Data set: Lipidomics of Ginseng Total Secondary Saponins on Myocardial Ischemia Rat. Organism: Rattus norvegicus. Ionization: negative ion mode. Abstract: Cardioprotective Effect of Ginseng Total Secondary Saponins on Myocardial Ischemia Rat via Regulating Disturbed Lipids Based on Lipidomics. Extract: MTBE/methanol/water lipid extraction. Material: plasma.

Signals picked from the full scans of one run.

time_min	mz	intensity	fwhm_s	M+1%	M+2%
3.50	949.673	4.6e3	7	-	-
3.60	1025.535	5.7e3	5	-	-
3.88	740.493	2.6e3	8	-	-
3.95	724.506	1.9e3	19	-	-
4.42	837.591	1.7e3	13	-	-
4.66	837.591	1.7e3	15	-	-
4.70	724.506	1.7e3	23	-	-
5.01	724.507	1.8e3	8	-	-
5.19	724.507	1.8e3	12	-	-
5.32	949.672	1.4e3	7	-	-
5.63	453.285	2.8e3	4	-	-
5.70	740.493	5.2e3	8	-	-
5.72	713.474	2.3e3	7	-	-
6.39	740.493	1.8e3	22	-	-
6.41	949.672	1.6e3	24	-	-
6.47	741.496	1.2e3	10	-	-
6.87	949.673	1.7e3	7	-	-
6.99	741.497	2.4e3	8	-	-
7.27	949.674	1.8e3	9	-	-
7.34	606.303	4.2e3	10	-	-
7.43	989.676	3.2e3	5	-	-
7.47	830.502	4.4e3	5	-	-
7.50	854.503	2.3e3	7	-	-
7.52	1045.651	3.9e3	5	68	-
7.52	742.500	2.3e3	12	-	-
7.54	657.322	4.9e3	5	-	-
7.54	594.303	4.8e3	5	-	-
7.54	588.308	3.0e3	7	-	-
7.54	740.474	1.2e3	10	-	-
7.65	1131.622	2.2e3	8	-	-
7.67	1155.667	5.6e3	5	66	-
7.67	1151.653	5.2e3	7	93	-
7.67	608.357	2.4e3	8	-	-
7.69	554.302	5.3e3	5	-	-
7.69	610.418	4.1e3	7	-	-
7.69	588.173	1.6e3	5	-	-
7.69	588.208	1.5e3	10	-	-
7.70	1175.655	6.3e3	8	-	-
7.70	1124.656	2.9e3	8	-	-
7.70	1097.637	2.9e3	5	-	-
